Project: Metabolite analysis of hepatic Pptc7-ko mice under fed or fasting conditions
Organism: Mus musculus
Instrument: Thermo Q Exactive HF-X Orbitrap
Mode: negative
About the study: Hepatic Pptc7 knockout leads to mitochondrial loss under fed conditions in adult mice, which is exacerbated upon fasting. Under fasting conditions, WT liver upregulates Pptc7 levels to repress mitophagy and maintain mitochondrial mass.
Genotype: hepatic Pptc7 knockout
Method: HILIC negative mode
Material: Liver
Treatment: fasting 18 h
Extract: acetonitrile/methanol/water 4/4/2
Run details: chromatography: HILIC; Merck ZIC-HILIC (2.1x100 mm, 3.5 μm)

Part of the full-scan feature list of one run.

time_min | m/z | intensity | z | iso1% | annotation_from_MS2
9.83 | 87.0077 | 2.2e7 | 1 | 3 |
9.83 | 115.0027 | 1.3e7 | 1 | 4 |
9.83 | 238.0201 | 1.2e7 | - | - |
9.84 | 500.6573 | 1.3e7 | 2 | 43 |
9.86 | 487.6494 | 8.4e6 | 2 | 39 |
9.88 | 486.6414 | 6.2e6 | 2 | 45 |
9.89 | 166.0284 | 9.1e6 | 1 | 4 |
9.93 | 280.0283 | 1.1e7 | 1 | 5 |
9.96 | 357.0888 | 1.6e7 | 1 | 11 |
9.96 | 245.0427 | 5.3e6 | 1 | 7 |
9.97 | 195.0503 | 3.8e8 | 1 | 7 |
9.97 | 82.9531 | 7.8e6 | - | - |
9.97 | 134.8936 | 7.3e6 | - | - |
9.98 | 116.9275 | 7.1e6 | - | - |
9.98 | 784.1500 | 6.0e6 | 1 | 32 |
9.99 | 235.9531 | 1.2e7 | - | - |
10.00 | 313.9307 | 7.9e6 | - | - |
10.00 | 94.9795 | 5.2e6 | - | - |
10.01 | 172.9571 | 1.9e7 | - | - |
10.02 | 146.9650 | 2.5e7 | - | - |
10.07 | 124.0322 | 5.9e6 | - | - |
10.08 | 230.1029 | 1.0e7 | 1 | 11 | Suberyl glycine, C10H17NO5 [M-H]-
10.08 | 206.0098 | 5.1e6 | - | - |
10.12 | 79.9563 | 6.4e7 | - | - |
10.13 | 124.0064 | 2.2e9 | 1 | 2 |
10.13 | 249.0217 | 2.1e8 | 1 | 4 |
10.13 | 499.0511 | 2.4e7 | 1 | 13 |
10.13 | 125.0057 | 1.8e7 | - | - |
10.13 | 271.0038 | 1.0e7 | 1 | 4 |
10.13 | 624.0657 | 7.9e6 | 1 | 17 |
10.13 | 125.0033 | 7.3e6 | - | - |
10.13 | 749.0807 | 5.9e6 | 1 | 25 |
10.17 | 348.0868 | 2.4e7 | 1 | 12 |
10.19 | 134.8936 | 7.4e6 | - | - |
10.20 | 572.0800 | 2.4e7 | 1 | 18 |
10.21 | 286.0600 | 1.0e8 | 1 | 9 |
10.21 | 166.0171 | 2.4e7 | 1 | 4 | C4H8NO4S-
10.21 | 383.1141 | 1.4e7 | 1 | 16 | S-adenosylhomocysteine, C14H20N6O5S [M-H]-
10.21 | 116.9275 | 6.6e6 | - | - |
10.24 | 217.0025 | 6.1e6 | 1 | 6 |
10.29 | 130.0500 | 9.6e6 | 1 | 5 |
10.29 | 348.0868 | 6.7e6 | 1 | 13 |
10.31 | 161.0447 | 5.3e7 | 1 | 7 | Meglutol, C6H10O5 [M-H]-
10.32 | 175.0240 | 7.6e6 | 1 | 7 | C6H7O6-
10.33 | 664.1176 | 1.6e7 | 1 | 24 |
10.33 | 224.0230 | 1.6e7 | 1 | 6 |
10.33 | 159.0290 | 9.9e6 | 1 | 7 |
10.34 | 118.0499 | 5.8e7 | 1 | 5 | C4H9NO3 [M-H]-
10.34 | 417.5711 | 5.2e6 | 2 | 32 |
10.38 | 102.0550 | 8.1e6 | 1 | 5 |
10.39 | 88.0393 | 6.4e7 | 1 | 3 |
10.39 | 146.9650 | 3.6e7 | 1 | 0 |
10.40 | 313.9308 | 1.3e7 | - | - |
10.42 | 232.9243 | 1.0e7 | - | - |
10.43 | 286.0601 | 1.3e7 | 1 | 10 | C8H16NO8S-
10.46 | 324.0934 | 5.4e6 | 1 | 11 | N-Glycolylneuraminic acid, C11H19NO10 [M-H]-
10.47 | 235.9532 | 1.8e7 | - | - |
10.47 | 145.0133 | 6.8e6 | 1 | 6 | C5H5O5-
10.48 | 130.0612 | 2.1e7 | 1 | 4 | C4H8N3O2-
10.48 | 246.0980 | 1.5e7 | 1 | 11 | C10H16NO6-
10.51 | 202.0714 | 3.1e7 | 1 | 9 | C8H12NO5-
10.53 | 194.9051 | 1.1e7 | - | - |
10.54 | 287.9815 | 6.5e6 | 1 | 14 |
10.55 | 170.0451 | 7.9e6 | 1 | 7 |
10.56 | 188.0558 | 4.8e8 | 1 | 8 | N-acetyl-dl-glutamic acid, C7H11NO5 [M-H]-
10.56 | 128.0343 | 2.2e7 | 1 | 6 | C5H6NO3-
10.56 | 144.0657 | 1.9e7 | 1 | 6 | C6H10NO3-
10.57 | 403.5553 | 1.1e7 | 2 | 28 |
10.59 | 161.0447 | 8.5e7 | 1 | 6 | C6H9O5-
10.59 | 125.0169 | 4.7e7 | 1 | 6 | C5H5N2S-
10.59 | 228.0807 | 9.1e6 | 1 | 10 |
10.59 | 98.0059 | 8.6e6 | 1 | 4 |
10.60 | 117.0183 | 3.9e8 | 1 | 4 |
10.60 | 73.0284 | 2.4e7 | 1 | 3 |
10.60 | 174.0399 | 2.2e7 | 1 | 6 |
10.60 | 99.0077 | 9.2e6 | 1 | 4 |
10.61 | 193.0346 | 3.1e7 | 1 | 6 | C6H9O7-
10.61 | 179.0553 | 1.7e7 | 1 | 7 |
10.61 | 239.0768 | 1.2e7 | 1 | 8 |
10.63 | 288.1199 | 1.4e8 | 1 | 12 |
10.63 | 108.0114 | 6.0e7 | 1 | 2 |
10.63 | 558.0643 | 4.5e7 | 1 | 18 | C15H22N5O14P2-
10.64 | 147.0289 | 1.7e8 | 1 | 6 | C5H7O5-
10.64 | 135.0289 | 8.4e7 | 1 | 4 | Threonic acid, C4H8O5 [M-H]-
10.64 | 129.0183 | 2.1e7 | 1 | 6 |
10.64 | 82.9531 | 1.4e7 | - | - |
10.64 | 194.9052 | 1.3e7 | - | - |
10.64 | 103.0390 | 5.2e6 | 1 | 6 |
10.65 | 173.0083 | 7.4e6 | 1 | 8 |
10.65 | 152.9854 | 5.9e6 | 1 | 4 |
10.66 | 606.0747 | 1.9e8 | 1 | 19 |
10.66 | 302.5334 | 5.3e7 | 2 | 18 |
10.66 | 145.0498 | 1.4e7 | 1 | 6 | C6H9O4-
10.66 | 684.0514 | 5.7e6 | 1 | 21 |
10.67 | 94.9795 | 7.5e6 | - | - |
10.68 | 205.0711 | 6.1e6 | 1 | 10 |
10.69 | 156.0293 | 3.2e7 | 1 | 5 | C6H6NO4-
10.69 | 174.0400 | 1.9e7 | 1 | 6 | C6H8NO5-
10.69 | 112.0393 | 6.4e6 | 1 | 7 |
10.70 | 288.0658 | 6.0e6 | 1 | 12 | C10H14N3O5S-
